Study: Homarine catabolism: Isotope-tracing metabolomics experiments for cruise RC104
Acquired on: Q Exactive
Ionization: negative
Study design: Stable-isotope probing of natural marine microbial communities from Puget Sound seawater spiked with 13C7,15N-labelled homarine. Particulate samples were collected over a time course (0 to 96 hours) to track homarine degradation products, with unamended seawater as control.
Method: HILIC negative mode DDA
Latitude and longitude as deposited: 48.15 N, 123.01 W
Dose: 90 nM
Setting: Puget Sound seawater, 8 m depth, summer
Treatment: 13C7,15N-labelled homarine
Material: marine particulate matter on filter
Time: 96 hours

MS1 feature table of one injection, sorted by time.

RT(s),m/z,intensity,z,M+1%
1129,107.0366,1.8e4,-,-
1129,229.9152,1.5e4,-,-
1130,159.0666,7.0e4,-,-
1130,162.0662,5.7e4,-,-
1130,121.0282,3.7e4,-,-
1130,133.0395,3.4e4,-,-
1130,164.0455,2.9e4,-,-
1130,158.0461,1.9e4,-,-
1130,137.0457,1.9e4,-,-
1130,176.0820,1.7e4,-,-
1130,79.0288,1.5e4,-,-
1130,177.0409,1.5e4,-,-
1130,126.0296,1.5e4,-,-
1130,129.0293,1.3e4,-,-
1131,157.0509,7.5e4,-,-
1131,93.0081,6.1e4,-,-
1131,90.0084,4.9e4,-,-
1131,116.0241,3.2e4,-,-
1131,160.0506,3.2e4,-,-
1131,198.0778,2.9e4,-,-
1131,188.0568,1.8e4,-,-
1131,174.0663,1.8e4,-,-
1131,142.0399,1.8e4,-,-
1131,225.0886,1.8e4,-,-
1131,204.0883,1.5e4,-,-
1131,158.0349,1.4e4,-,-
1131,122.0711,1.3e4,-,-
1133,141.0002,5.9e4,-,-
1133,161.0459,3.0e4,-,-
1133,114.9850,1.9e4,-,-
1133,151.0502,1.9e4,-,-
1133,146.0964,1.8e4,-,-
1133,261.9129,1.3e4,-,-
1133,176.9411,1.3e4,-,-
1134,131.0351,7.7e4,-,-
1134,117.0193,2.0e4,-,-
1134,228.0882,2.0e4,-,-
1135,166.0612,2.8e4,-,-
1135,67.0288,2.1e4,-,-
1135,141.0294,1.6e4,-,-
